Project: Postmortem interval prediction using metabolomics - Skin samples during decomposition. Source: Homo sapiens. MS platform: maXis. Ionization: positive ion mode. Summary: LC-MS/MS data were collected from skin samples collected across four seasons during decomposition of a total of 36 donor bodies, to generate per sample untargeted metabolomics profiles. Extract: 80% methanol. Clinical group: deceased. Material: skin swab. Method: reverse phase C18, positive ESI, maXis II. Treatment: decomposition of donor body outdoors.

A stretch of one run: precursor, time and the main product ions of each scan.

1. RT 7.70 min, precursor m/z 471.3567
86.0600 ... 860, 95.0651 ... 658, 127.0575 ... 587, 187.1005 ... 1000, 189.1226 ... 693, 199.8259 ... 544
229.1858 ... 877, 287.2043 ... 535, 450.3659 ... 728, 451.3124 ... 737, 454.3381 ... 719, 468.3727 ... 561
469.3288 ... 825, 469.3960 ... 745

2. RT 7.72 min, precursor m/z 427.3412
109.1014 ... 173, 120.0666 ... 105, 141.0589 ... 70, 161.1000 ... 64, 166.0754 ... 69, 166.0948 ... 67
173.0605 ... 69, 183.0913 ... 63, 191.1787 ... 108, 275.2453 ... 81, 283.2617 ... 63, 299.1516 ... 64
407.3356 ... 112, 427.3373 ... 1000

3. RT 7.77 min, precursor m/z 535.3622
95.0656 ... 307, 122.0682 ... 270, 185.1366 ... 262, 195.0848 ... 352, 221.1513 ... 303, 223.0604 ... 311
224.0930 ... 266, 227.0616 ... 254, 248.2384 ... 238, 351.2909 ... 238, 533.3171 ... 234, 533.3506 ... 680
533.3915 ... 1000, 533.4639 ... 356

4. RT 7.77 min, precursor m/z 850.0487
162.1356 ... 112, 193.0932 ... 98, 204.0983 ... 97, 303.1332 ... 93, 319.1359 ... 109, 365.1189 ... 91
456.3384 ... 152, 457.3640 ... 101, 471.9650 ... 102, 543.9525 ... 156, 548.2879 ... 93, 675.9727 ... 148
808.0007 ... 1000, 848.5256 ... 94

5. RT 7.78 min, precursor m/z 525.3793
183.0982 ... 104, 211.0877 ... 148, 217.1717 ... 109, 225.1456 ... 100, 257.2321 ... 100, 258.2089 ... 121
270.1930 ... 119, 321.2732 ... 139, 507.3170 ... 112, 522.4153 ... 124, 522.4499 ... 255, 523.3527 ... 1000
523.4476 ... 264, 525.3754 ... 688

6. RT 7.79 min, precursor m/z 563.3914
165.0839 ... 92, 207.1025 ... 251, 207.1357 ... 1000, 208.1390 ... 116, 249.1503 ... 126, 251.1238 ... 251
265.2513 ... 222, 266.1425 ... 76, 267.1573 ... 339, 283.2625 ... 303, 284.2930 ... 165, 298.1403 ... 267
299.1346 ... 76, 563.3889 ... 589

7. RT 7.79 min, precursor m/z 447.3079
136.1274 ... 32, 165.0959 ... 48, 167.0361 ... 33, 167.0659 ... 184, 168.0701 ... 46, 175.1517 ... 36
218.1944 ... 33, 303.1003 ... 39, 303.2286 ... 1000, 304.2318 ... 271, 427.3224 ... 34, 445.2190 ... 56
445.2634 ... 47, 445.3445 ... 45

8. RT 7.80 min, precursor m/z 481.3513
93.0722 ... 343, 96.0918 ... 328, 97.0898 ... 323, 117.0512 ... 348, 123.0827 ... 627, 125.0984 ... 603
135.0853 ... 392, 168.1291 ... 569, 171.1046 ... 358, 189.1134 ... 1000, 198.1238 ... 515, 306.2455 ... 328
366.3025 ... 363, 479.3208 ... 382

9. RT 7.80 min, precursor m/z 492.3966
149.0627 ... 67, 192.1281 ... 149, 210.1492 ... 217, 211.1502 ... 128, 213.1515 ... 245, 259.1886 ... 73
285.2017 ... 67, 289.1670 ... 77, 319.2276 ... 65, 321.2831 ... 84, 457.3958 ... 79, 489.3468 ... 93
490.3622 ... 81, 492.3992 ... 1000

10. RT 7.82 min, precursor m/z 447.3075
85.1004 ... 46, 227.1453 ... 44, 275.1153 ... 48, 303.1702 ... 74, 303.2302 ... 1000, 304.2326 ... 351
305.2145 ... 61, 409.3446 ... 52, 427.3512 ... 94, 428.3523 ... 57, 430.3725 ... 58, 445.2359 ... 90
445.3676 ... 156, 447.3047 ... 53

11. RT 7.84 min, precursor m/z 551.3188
163.1139 ... 77, 211.0826 ... 92, 227.1323 ... 74, 261.0947 ... 69, 265.1406 ... 69, 295.2036 ... 70
296.2706 ... 84, 339.2804 ... 69, 458.2242 ... 74, 477.2469 ... 79, 535.3430 ... 78, 549.3585 ... 246
549.3865 ... 304, 551.3181 ... 1000

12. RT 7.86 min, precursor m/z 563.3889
165.0866 ... 109, 207.0950 ... 346, 207.1360 ... 1000, 208.1402 ... 172, 249.1295 ... 153, 251.1216 ... 254
265.2532 ... 121, 267.1572 ... 396, 281.1448 ... 98, 283.2682 ... 130, 298.1418 ... 301, 409.2455 ... 91
561.4149 ... 180, 563.3922 ... 390

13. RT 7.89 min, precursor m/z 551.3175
100.0753 ... 64, 101.0642 ... 54, 111.0795 ... 46, 161.1256 ... 51, 196.0599 ... 52, 309.1322 ... 49
361.2685 ... 65, 365.3063 ... 50, 449.2701 ... 54, 495.2560 ... 56, 519.4075 ... 59, 548.3925 ... 56
549.2594 ... 80, 549.3772 ... 1000

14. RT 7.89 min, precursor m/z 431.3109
161.1186 ... 131, 173.0689 ... 124, 174.0842 ... 147, 175.0882 ... 133, 177.1337 ... 218, 255.2027 ... 216
393.3392 ... 191, 394.3449 ... 124, 395.3668 ... 205, 396.3627 ... 168, 413.3670 ... 365, 429.2650 ... 188
429.3345 ... 170, 431.3095 ... 1000

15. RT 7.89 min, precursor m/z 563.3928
207.1372 ... 1000, 208.1437 ... 233, 251.1300 ... 317, 266.2572 ... 210, 267.1584 ... 750, 282.1567 ... 248
283.2659 ... 427, 298.1331 ... 504, 325.2015 ... 239, 395.2306 ... 297, 506.2776 ... 265, 561.3593 ... 222
561.4156 ... 282, 563.3892 ... 968

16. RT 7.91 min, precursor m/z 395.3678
105.0577 ... 532, 107.0807 ... 840, 114.0961 ... 574, 125.1320 ... 628, 158.1217 ... 723, 187.1539 ... 691
195.1204 ... 511, 215.1730 ... 532, 255.2151 ... 829, 284.2559 ... 500, 285.2678 ... 702, 295.2079 ... 777
297.2523 ... 1000, 380.2560 ... 872

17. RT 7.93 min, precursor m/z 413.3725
84.0830 ... 112, 119.0837 ... 161, 130.0470 ... 147, 159.1189 ... 214, 161.1036 ... 118, 194.1221 ... 133
203.1349 ... 113, 255.2120 ... 161, 280.2273 ... 115, 395.3289 ... 287, 395.3663 ... 556, 396.3401 ... 113
411.3050 ... 122, 413.3728 ... 1000

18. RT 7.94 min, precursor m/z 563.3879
153.0117 ... 301, 193.0997 ... 273, 207.1380 ... 1000, 208.1459 ... 315, 247.2419 ... 301, 249.1042 ... 306
249.1454 ... 333, 251.1228 ... 352, 267.1163 ... 417, 543.4376 ... 324, 548.4097 ... 278, 560.4055 ... 347
561.3898 ... 565, 561.4658 ... 310

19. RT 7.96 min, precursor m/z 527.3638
149.0951 ... 596, 161.1248 ... 562, 211.1164 ... 548, 219.1010 ... 473, 227.1191 ... 678, 294.2182 ... 486
329.2066 ... 493, 329.2507 ... 699, 449.3307 ... 644, 467.3145 ... 521, 508.4278 ... 534, 509.3762 ... 1000
525.3417 ... 568, 525.4001 ... 685

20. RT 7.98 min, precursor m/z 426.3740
107.0852 ... 521, 109.1011 ... 513, 143.1101 ... 564, 151.1480 ... 513, 175.1501 ... 581, 180.9940 ... 453
193.2050 ... 453, 197.0720 ... 453, 203.1518 ... 504, 207.2142 ... 453, 235.2051 ... 556, 357.2842 ... 1000
406.4034 ... 470, 408.3752 ... 709

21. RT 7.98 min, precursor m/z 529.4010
93.0656 ... 245, 175.0990 ... 179, 177.0607 ... 166, 199.0685 ... 172, 215.1297 ... 185, 219.0922 ... 166
219.1733 ... 225, 245.1269 ... 212, 245.1801 ... 169, 268.1236 ... 172, 512.3936 ... 255, 526.2842 ... 166
527.3715 ... 344, 529.4020 ... 1000

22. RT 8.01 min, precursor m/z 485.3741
125.0170 ... 513, 133.0049 ... 620, 173.1045 ... 549, 199.1035 ... 345, 201.1102 ... 425, 208.1282 ... 425
233.1961 ... 460, 243.0226 ... 389, 245.2300 ... 469, 383.3293 ... 788, 443.2964 ... 354, 482.3654 ... 602
483.3365 ... 1000, 483.4097 ... 788

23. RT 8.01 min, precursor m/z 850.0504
216.9414 ... 256, 299.9415 ... 223, 307.2099 ... 239, 359.9211 ... 295, 383.1067 ... 256, 470.9244 ... 289
543.9412 ... 239, 807.8916 ... 308, 807.9583 ... 1000, 808.0049 ... 954, 809.0018 ... 367, 847.5662 ... 426
847.6016 ... 308, 850.0507 ... 492

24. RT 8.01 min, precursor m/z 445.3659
93.0746 ... 344, 122.0931 ... 323, 166.1020 ... 323, 166.1189 ... 432, 180.1133 ... 391, 218.1271 ... 406
259.0351 ... 375, 301.2096 ... 484, 416.1554 ... 338, 425.3472 ... 391, 426.3297 ... 312, 443.3324 ... 687
443.3552 ... 620, 445.3603 ... 1000

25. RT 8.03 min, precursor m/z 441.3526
154.1175 ... 92, 161.1305 ... 97, 165.1601 ... 103, 171.1475 ... 116, 190.1581 ... 116, 233.1285 ... 85
240.2245 ... 105, 293.2146 ... 105, 298.2502 ... 83, 383.3606 ... 97, 423.3407 ... 116, 425.3399 ... 182
439.3665 ... 119, 441.3540 ... 1000

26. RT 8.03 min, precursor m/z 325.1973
111.0772 ... 513, 121.1033 ... 820, 123.1297 ... 167, 163.1023 ... 1000, 223.2024 ... 552, 266.2640 ... 526
280.2991 ... 513, 308.2926 ... 628

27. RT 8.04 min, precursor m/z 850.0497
109.0976 ... 219, 139.1149 ... 240, 320.2318 ... 237, 523.9402 ... 321, 538.3246 ... 246, 576.3441 ... 210
592.9816 ... 252, 675.9973 ... 309, 807.9458 ... 444, 807.9986 ... 1000, 808.9890 ... 306, 847.6411 ... 315
847.6774 ... 336, 850.0413 ... 549

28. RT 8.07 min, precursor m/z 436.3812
95.0848 ... 152, 109.1003 ... 190, 119.0853 ... 123, 154.1237 ... 577, 155.1302 ... 219, 227.1882 ... 134
231.0386 ... 123, 247.2500 ... 263, 301.2472 ... 146, 418.3113 ... 257, 418.3748 ... 1000, 419.3676 ... 273
421.3798 ... 202, 434.3413 ... 172

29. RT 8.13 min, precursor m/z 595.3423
153.1223 ... 178, 180.0955 ... 245, 212.1697 ... 163, 239.2356 ... 176, 251.1269 ... 194, 275.1982 ... 212
279.1689 ... 207, 279.2228 ... 289, 295.2202 ... 209, 445.3305 ... 168, 539.2802 ... 178, 560.4998 ... 274
593.3479 ... 230, 595.3389 ... 1000

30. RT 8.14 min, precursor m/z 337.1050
97.1053 ... 593, 121.0998 ... 494, 156.1402 ... 1000, 170.1515 ... 483, 189.1004 ... 297, 303.2914 ... 417
319.2943 ... 549, 335.1816 ... 560, 335.2705 ... 626

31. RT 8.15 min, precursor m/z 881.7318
161.1296 ... 96, 401.3526 ... 264, 402.3534 ... 98, 441.2337 ... 96, 441.3057 ... 322, 441.3768 ... 1000
442.3753 ... 504, 443.3874 ... 84, 465.3765 ... 87, 479.3643 ... 99, 480.3371 ... 117, 482.2850 ... 96
624.4613 ... 96, 878.5773 ... 95

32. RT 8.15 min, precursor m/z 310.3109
97.0970 ... 1000, 113.1015 ... 750, 181.1181 ... 694, 189.1009 ... 445, 189.1310 ... 556, 198.2213 ... 778
291.1901 ... 667, 291.2466 ... 667, 293.2071 ... 722, 294.1898 ... 361, 308.2893 ... 361

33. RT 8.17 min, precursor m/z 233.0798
136.0671 ... 115, 217.1992 ... 138, 233.0778 ... 1000

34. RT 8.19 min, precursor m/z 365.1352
95.0697 ... 942, 135.0427 ... 338, 145.1006 ... 986, 149.1192 ... 559, 161.1249 ... 515, 183.1026 ... 574
195.1301 ... 647, 243.1009 ... 986, 273.2657 ... 486, 322.2081 ... 1000, 325.1353 ... 544, 346.3302 ... 574
351.1216 ... 486, 363.3848 ... 618

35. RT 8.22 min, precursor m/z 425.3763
119.0868 ... 742, 177.1540 ... 410, 191.1708 ... 553, 203.1771 ... 542, 205.1993 ... 989, 207.1697 ... 479
231.2011 ... 442, 245.2259 ... 537, 247.2043 ... 416, 257.2159 ... 405, 261.2230 ... 400, 271.2487 ... 768
406.3736 ... 421, 407.3746 ... 1000

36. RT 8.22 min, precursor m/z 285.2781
97.0630 ... 195, 137.8210 ... 68, 143.1099 ... 132, 157.1465 ... 180, 167.1441 ... 259, 201.1483 ... 226
247.2454 ... 147, 285.2752 ... 1000

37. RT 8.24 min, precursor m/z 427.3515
125.0610 ... 481, 143.0719 ... 349, 191.1707 ... 132, 217.1965 ... 143, 225.0832 ... 169, 231.1713 ... 124
267.2633 ... 240, 311.2552 ... 120, 408.3622 ... 130, 409.3271 ... 167, 410.3134 ... 140, 425.3477 ... 250
425.3868 ... 440, 427.3520 ... 1000

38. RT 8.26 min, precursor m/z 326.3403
85.0320 ... 76, 97.0993 ... 72, 125.1071 ... 94, 157.0892 ... 81, 179.1411 ... 53, 199.1395 ... 46
256.2588 ... 134, 257.3142 ... 47, 268.1318 ... 68, 270.2737 ... 55, 324.2887 ... 45, 324.3238 ... 51
324.6980 ... 15, 326.3373 ... 1000

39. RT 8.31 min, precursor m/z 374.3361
92.0392 ... 122, 264.0038 ... 37, 301.2808 ... 106, 308.8910 ... 97, 355.2984 ... 92, 355.3419 ... 90
355.3719 ... 155, 370.3754 ... 48, 372.2689 ... 90, 374.3350 ... 1000

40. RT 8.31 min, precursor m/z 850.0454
165.1464 ... 154, 212.1120 ... 181, 248.9112 ... 173, 251.1180 ... 181, 339.9330 ... 183, 388.9950 ... 186
437.4013 ... 157, 543.9549 ... 215, 675.8719 ... 154, 807.7971 ... 237, 808.0135 ... 1000, 809.0101 ... 226
848.5285 ... 157, 850.0536 ... 306

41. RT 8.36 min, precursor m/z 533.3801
149.0883 ... 1000, 160.1141 ... 800, 168.1474 ... 850, 179.1770 ... 983, 183.2029 ... 917, 188.1407 ... 816
229.1236 ... 967, 239.2417 ... 883, 251.1981 ... 833, 290.2273 ... 983, 362.3416 ... 800, 415.3510 ... 933
514.3772 ... 767, 519.4014 ... 967

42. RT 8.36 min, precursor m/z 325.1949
153.1079 ... 167, 175.0876 ... 180, 191.1605 ... 254, 205.0550 ... 122, 249.7749 ... 61, 255.1795 ... 187
256.2665 ... 116, 269.1100 ... 129, 284.2831 ... 225, 285.2675 ... 132, 285.2966 ... 154, 305.2271 ... 164
323.2982 ... 148, 325.1971 ... 1000

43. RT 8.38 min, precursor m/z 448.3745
99.0795 ... 182, 109.1031 ... 104, 165.1053 ... 101, 166.1220 ... 468, 167.1033 ... 123, 167.1413 ... 102
332.2968 ... 820, 333.2494 ... 113, 333.3004 ... 319, 429.3573 ... 107, 430.3486 ... 97, 446.2121 ... 92
446.3182 ... 104, 448.3774 ... 1000

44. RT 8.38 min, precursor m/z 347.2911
162.8806 ... 58, 227.1988 ... 131, 247.1548 ... 162, 262.2528 ... 101, 303.2008 ... 58, 345.2866 ... 98
347.2882 ... 1000

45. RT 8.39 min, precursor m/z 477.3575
135.1221 ... 552, 196.1323 ... 456, 213.0205 ... 395, 252.0421 ... 702, 261.2202 ... 474, 304.2322 ... 430
391.2845 ... 526, 423.2505 ... 430, 435.3170 ... 430, 459.3862 ... 368, 460.3812 ... 412, 461.2930 ... 412
461.3492 ... 474, 475.3696 ... 1000

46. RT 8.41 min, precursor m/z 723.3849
101.1069 ... 340, 115.0765 ... 510, 139.1103 ... 274, 149.0968 ... 307, 233.1769 ... 498, 291.2363 ... 261
314.1862 ... 299, 337.1028 ... 759, 447.2984 ... 278, 460.2574 ... 324, 461.2564 ... 336, 721.4968 ... 610
721.5591 ... 353, 723.3894 ... 1000

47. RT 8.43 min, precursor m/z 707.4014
117.0897 ... 449, 175.1285 ... 629, 179.0352 ... 357, 233.0788 ... 337, 297.0167 ... 1000, 298.0182 ... 303
315.0260 ... 646, 337.2689 ... 371, 365.1315 ... 503, 577.2570 ... 303, 613.3319 ... 316, 614.3535 ... 554
653.3196 ... 344, 705.5116 ... 514

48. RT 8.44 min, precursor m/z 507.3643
140.1381 ... 162, 151.0697 ... 133, 208.2003 ... 101, 211.1342 ... 254, 227.1309 ... 172, 229.1409 ... 140
244.1809 ... 259, 279.2322 ... 105, 280.2454 ... 103, 462.3582 ... 107, 505.3072 ... 119, 505.3533 ... 123
505.4150 ... 114, 507.3689 ... 1000

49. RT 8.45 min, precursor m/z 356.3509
177.1686 ... 1000, 245.2209 ... 860, 263.2488 ... 220, 280.2347 ... 360, 297.2165 ... 540, 338.3171 ... 800
354.2951 ... 800, 354.3481 ... 1000

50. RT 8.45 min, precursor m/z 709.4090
175.1261 ... 35, 339.2679 ... 25, 365.1384 ... 27, 495.2198 ... 28, 577.2553 ... 24, 579.2733 ... 43
651.3396 ... 73, 652.3405 ... 44, 653.3514 ... 57, 707.1550 ... 44, 707.2850 ... 74, 707.3921 ... 602
707.5125 ... 35, 709.4108 ... 1000

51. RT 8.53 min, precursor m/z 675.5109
225.1153 ... 72, 247.1578 ... 130, 280.2494 ... 74, 304.1934 ... 72, 307.0839 ... 92, 319.2244 ... 72
365.1086 ... 105, 365.1324 ... 241, 426.1897 ... 70, 599.2969 ... 99, 656.5284 ... 74, 672.5927 ... 88
673.4925 ... 1000, 675.5143 ... 604

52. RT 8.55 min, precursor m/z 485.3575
95.0780 ... 32, 187.1154 ... 21, 263.2387 ... 18, 274.1310 ... 25, 293.2078 ... 32, 295.2674 ... 22
296.2517 ... 25, 407.3504 ... 18, 445.3819 ... 26, 469.3845 ... 25, 483.2986 ... 36, 483.3445 ... 105
483.4497 ... 26, 485.3587 ... 1000

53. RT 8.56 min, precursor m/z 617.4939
137.1316 ... 253, 205.1844 ... 375, 245.2209 ... 212, 318.2024 ... 244, 319.1842 ... 195, 319.2707 ... 198
320.2097 ... 230, 321.2749 ... 267, 333.1500 ... 233, 333.2023 ... 195, 335.1659 ... 189, 614.4169 ... 294
615.4272 ... 700, 615.4722 ... 1000

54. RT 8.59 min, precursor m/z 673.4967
184.0794 ... 247, 225.0215 ... 198, 240.1407 ... 207, 293.2180 ... 312, 303.2232 ... 491, 319.2230 ... 349
333.1767 ... 210, 376.2558 ... 207, 390.2348 ... 185, 627.4797 ... 198, 670.5789 ... 216, 671.4407 ... 182
671.4853 ... 1000, 671.5487 ... 238

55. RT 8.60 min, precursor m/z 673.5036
125.0915 ... 65, 163.1396 ... 76, 252.2247 ... 77, 291.1900 ... 115, 303.2290 ... 91, 308.2277 ... 74
351.2652 ... 90, 363.2074 ... 84, 670.4142 ... 133, 670.5372 ... 75, 671.4430 ... 156, 671.4843 ... 354
671.5233 ... 129, 673.5005 ... 1000

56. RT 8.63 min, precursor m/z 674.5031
145.0801 ... 111, 184.0727 ... 300, 291.1491 ... 186, 303.2378 ... 195, 304.2439 ... 121, 319.2032 ... 133
320.1893 ... 108, 357.1695 ... 115, 375.2440 ... 165, 389.1548 ... 170, 477.2308 ... 116, 671.4843 ... 369
672.4968 ... 368, 674.5033 ... 1000

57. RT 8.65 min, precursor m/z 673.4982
166.0866 ... 82, 239.0267 ... 86, 296.2180 ... 84, 303.2296 ... 102, 311.2545 ... 109, 320.2289 ... 86
326.2632 ... 80, 338.2191 ... 116, 353.2759 ... 107, 361.3026 ... 97, 375.2534 ... 96, 509.3425 ... 93
671.4852 ... 1000, 673.5066 ... 975

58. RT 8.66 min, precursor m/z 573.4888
91.0559 ... 96, 133.1003 ... 108, 160.1104 ... 123, 233.0689 ... 139, 275.1932 ... 113, 292.2190 ... 106
293.2085 ... 619, 294.2065 ... 141, 373.1685 ... 129, 402.3521 ... 118, 558.4590 ... 99, 571.4343 ... 333
571.4781 ... 139, 573.4926 ... 1000

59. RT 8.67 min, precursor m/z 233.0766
233.0758 ... 1000

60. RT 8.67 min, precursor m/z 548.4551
179.1380 ... 180, 247.2052 ... 188, 264.2657 ... 159, 266.1827 ... 188, 266.2111 ... 415, 266.2716 ... 203
267.1783 ... 203, 269.2114 ... 174, 281.2310 ... 194, 295.2302 ... 162, 297.2510 ... 290, 545.4147 ... 400
546.4128 ... 313, 548.4507 ... 1000

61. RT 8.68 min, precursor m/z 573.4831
95.0538 ... 138, 145.1069 ... 125, 161.1389 ... 201, 187.1133 ... 143, 191.0576 ... 125, 208.2141 ... 143
247.2506 ... 132, 265.1389 ... 156, 293.2050 ... 181, 363.2690 ... 147, 371.2452 ... 125, 449.3398 ... 127
571.4590 ... 274, 573.4793 ... 1000

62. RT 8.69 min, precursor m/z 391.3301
126.0512 ... 127, 135.0582 ... 188, 135.0895 ... 1000, 141.1277 ... 209, 153.0984 ... 91, 167.0647 ... 155
173.0818 ... 203, 239.2416 ... 148, 373.3383 ... 115, 377.3372 ... 145, 389.2542 ... 194, 389.3369 ... 121

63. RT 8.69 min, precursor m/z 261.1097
261.1085 ... 1000, 261.1738 ... 97

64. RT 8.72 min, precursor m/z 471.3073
190.1238 ... 32, 199.1286 ... 71, 214.1917 ... 30, 229.1475 ... 45, 249.1176 ... 36, 261.1190 ... 31
297.2859 ... 48, 298.2824 ... 60, 311.2321 ... 53, 317.7480 ... 30, 453.4599 ... 34, 455.3109 ... 34
468.3720 ... 46, 471.3036 ... 1000

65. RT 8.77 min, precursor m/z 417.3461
109.1048 ... 104, 120.0464 ... 87, 123.0880 ... 119, 135.0878 ... 218, 136.0721 ... 95, 136.1017 ... 88
145.8313 ... 65, 153.1031 ... 83, 231.1070 ... 60, 271.2348 ... 29, 409.4831 ... 56, 415.2508 ... 60
415.3180 ... 226, 417.3438 ... 1000

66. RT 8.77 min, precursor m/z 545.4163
95.0881 ... 155, 109.1010 ... 166, 123.1196 ... 149, 137.0496 ... 152, 263.1657 ... 163, 264.7225 ... 163
292.1931 ... 188, 294.2308 ... 166, 471.4318 ... 182, 489.1439 ... 146, 543.2772 ... 166, 543.3580 ... 213
543.4028 ... 213, 545.4169 ... 1000

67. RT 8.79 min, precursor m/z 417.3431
131.0970 ... 277, 203.0944 ... 939, 211.1241 ... 800, 290.2599 ... 508, 362.3501 ... 539, 371.0212 ... 1000
397.3860 ... 569, 399.2614 ... 569, 402.3148 ... 462, 412.1267 ... 262, 415.3141 ... 785

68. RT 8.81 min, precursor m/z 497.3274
95.0860 ... 66, 148.0632 ... 61, 195.1410 ... 65, 199.0963 ... 74, 201.1454 ... 83, 213.1525 ... 164
221.0455 ... 91, 243.2019 ... 70, 323.2949 ... 68, 379.2544 ... 61, 437.2380 ... 57, 481.3119 ... 68
495.4686 ... 60, 497.3221 ... 1000

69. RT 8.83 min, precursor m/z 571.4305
169.1062 ... 58, 199.2037 ... 65, 244.2146 ... 50, 273.2463 ... 52, 279.1884 ... 81, 280.2405 ... 63
291.1972 ... 115, 299.2721 ... 50, 323.3008 ... 96, 365.3347 ... 51, 383.3308 ... 1000, 384.3181 ... 239
385.3372 ... 92, 569.4314 ... 97

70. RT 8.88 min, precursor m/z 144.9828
121.9659 ... 1000, 131.9634 ... 236, 133.8988 ... 153

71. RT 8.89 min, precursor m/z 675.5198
125.1398 ... 86, 166.0948 ... 102, 227.1290 ... 105, 251.2249 ... 99, 337.0702 ... 111, 337.1154 ... 135
361.2136 ... 99, 365.1372 ... 272, 448.3164 ... 96, 532.4070 ... 84, 672.5406 ... 125, 673.3617 ... 87
673.4827 ... 441, 675.5232 ... 1000

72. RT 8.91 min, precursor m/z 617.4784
207.0990 ... 335, 283.2639 ... 281, 298.2331 ... 335, 314.2310 ... 335, 319.2141 ... 402, 321.2833 ... 380
333.2146 ... 884, 348.2366 ... 304, 361.2367 ... 406, 365.2271 ... 424, 461.3591 ... 304, 614.4522 ... 764
615.4138 ... 1000, 615.4678 ... 960

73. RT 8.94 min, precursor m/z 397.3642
95.0844 ... 206, 145.1039 ... 268, 163.1436 ... 273, 167.1077 ... 201, 184.1194 ... 258, 236.8783 ... 206
239.2193 ... 196, 275.2787 ... 249, 289.2971 ... 239, 309.3138 ... 1000, 310.3104 ... 675, 376.2733 ... 249
379.2520 ... 230, 395.3664 ... 541

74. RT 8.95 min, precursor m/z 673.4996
173.1532 ... 97, 199.1314 ... 87, 213.1423 ... 92, 339.2979 ... 90, 375.2569 ... 89, 391.3123 ... 99
393.2989 ... 95, 508.2758 ... 89, 559.2953 ... 84, 571.2482 ... 87, 670.4905 ... 123, 671.4338 ... 130
671.4891 ... 343, 673.4997 ... 1000

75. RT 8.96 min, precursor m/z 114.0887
114.0954 ... 1000, 114.2486 ... 51

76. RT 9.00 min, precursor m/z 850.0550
115.0656 ... 270, 124.0662 ... 270, 227.9220 ... 270, 233.1988 ... 370, 325.2520 ... 303, 471.9687 ... 308
563.9738 ... 336, 675.9754 ... 379, 803.5366 ... 294, 807.9016 ... 360, 807.9810 ... 1000, 808.0070 ... 991
847.5539 ... 303, 847.6163 ... 758

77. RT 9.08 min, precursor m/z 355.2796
113.0930 ... 228, 237.2612 ... 53, 311.7491 ... 63, 312.1693 ... 130, 355.2771 ... 1000

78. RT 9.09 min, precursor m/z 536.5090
124.1184 ... 89, 153.1228 ... 119, 156.1733 ... 169, 163.1524 ... 88, 175.0923 ... 86, 236.2407 ... 89
251.1113 ... 110, 251.2279 ... 89, 254.1998 ... 122, 254.2490 ... 443, 255.2349 ... 140, 373.0392 ... 107
396.3754 ... 145, 536.5089 ... 1000

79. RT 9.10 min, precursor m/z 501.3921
107.0906 ... 218, 143.0693 ... 174, 152.0797 ... 171, 163.0680 ... 252, 218.1550 ... 171, 233.1639 ... 136
245.1989 ... 188, 269.1764 ... 150, 305.2206 ... 164, 399.3024 ... 198, 480.4071 ... 225, 499.2862 ... 225
499.3200 ... 1000, 501.3849 ... 880

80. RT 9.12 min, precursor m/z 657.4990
110.0643 ... 606, 113.0972 ... 339, 181.0810 ... 351, 280.2617 ... 388, 307.2238 ... 454, 357.0492 ... 345
401.1951 ... 394, 401.2280 ... 473, 427.3532 ... 684, 451.2127 ... 406, 619.5140 ... 345, 637.4675 ... 424
655.4324 ... 364, 655.4918 ... 1000

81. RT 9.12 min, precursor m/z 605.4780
101.0887 ... 594, 137.0974 ... 698, 163.1451 ... 656, 183.1337 ... 760, 203.1847 ... 625, 205.1125 ... 1000
318.1670 ... 760, 379.2607 ... 729, 413.3794 ... 615, 588.5225 ... 739, 589.4748 ... 667, 603.4249 ... 708
603.4625 ... 958, 603.5062 ... 812

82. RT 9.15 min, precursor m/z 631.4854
211.1453 ... 67, 239.7830 ... 49, 275.1865 ... 54, 293.2039 ... 61, 294.6971 ... 50, 297.2469 ... 71
313.2731 ... 61, 337.2745 ... 105, 338.2840 ... 84, 350.2423 ... 67, 615.4692 ... 61, 628.4776 ... 49
629.4838 ... 184, 631.4907 ... 1000

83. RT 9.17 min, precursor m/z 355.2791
97.6764 ... 63, 338.2837 ... 189, 353.2550 ... 126, 355.2772 ... 1000

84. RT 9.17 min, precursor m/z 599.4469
127.1128 ... 64, 222.2251 ... 41, 263.2201 ... 38, 315.2370 ... 45, 319.1952 ... 49, 319.2190 ... 83
319.3287 ... 41, 383.3298 ... 74, 411.2735 ... 69, 411.3595 ... 1000, 412.3179 ... 108, 412.3637 ... 251
413.3673 ... 39, 597.4988 ... 45

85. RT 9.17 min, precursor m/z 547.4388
208.1226 ... 238, 223.1334 ... 264, 261.1345 ... 595, 262.1699 ... 211, 262.2474 ... 269, 264.2757 ... 256
275.1750 ... 225, 277.1718 ... 229, 283.1663 ... 211, 291.2015 ... 242, 293.1962 ... 238, 346.3082 ... 229
545.4153 ... 269, 547.4359 ... 1000

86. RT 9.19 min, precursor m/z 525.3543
172.0965 ... 570, 185.1189 ... 810, 195.1411 ... 560, 222.1450 ... 830, 229.1417 ... 490, 253.1984 ... 440
323.2379 ... 610, 327.1981 ... 470, 410.3479 ... 440, 507.4391 ... 720, 509.3950 ... 460, 522.5875 ... 1000
523.2451 ... 570, 523.6179 ... 510

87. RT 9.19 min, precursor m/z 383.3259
95.0845 ... 52, 113.1345 ... 77, 130.0520 ... 60, 161.0918 ... 64, 164.1087 ... 66, 164.1527 ... 61
167.1636 ... 65, 229.1980 ... 80, 247.1871 ... 44, 247.2390 ... 106, 248.2398 ... 67, 365.3313 ... 68
368.2954 ... 56, 383.3278 ... 1000

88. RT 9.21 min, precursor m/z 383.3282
163.1509 ... 173, 164.1497 ... 123, 190.1388 ... 134, 201.1331 ... 205, 248.0662 ... 108, 269.2184 ... 123
271.2038 ... 144, 313.3222 ... 136, 313.3431 ... 105, 338.3576 ... 165, 343.2158 ... 189, 365.3328 ... 105
381.2885 ... 115, 383.3288 ... 1000

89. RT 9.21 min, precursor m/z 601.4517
151.0804 ... 234, 296.1634 ... 201, 317.1066 ... 193, 317.1607 ... 547, 317.1774 ... 750, 319.1933 ... 491
321.2419 ... 321, 325.2304 ... 242, 354.2831 ... 236, 365.1412 ... 216, 411.3645 ... 198, 564.4643 ... 573
599.4685 ... 705, 601.4487 ... 1000

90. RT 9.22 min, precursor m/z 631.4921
109.1038 ... 128, 280.1793 ... 114, 281.2434 ... 125, 291.1888 ... 255, 291.2108 ... 158, 309.2358 ... 117
319.2180 ... 97, 323.2282 ... 97, 337.2736 ... 201, 338.2636 ... 104, 339.2970 ... 155, 425.3775 ... 105
629.3313 ... 94, 629.4772 ... 1000

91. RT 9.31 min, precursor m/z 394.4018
107.0882 ... 881, 109.0666 ... 926, 164.1421 ... 1000, 193.1677 ... 806, 214.1368 ... 478, 254.2273 ... 746
305.1677 ... 493, 337.1014 ... 881, 343.2895 ... 269, 377.2248 ... 687
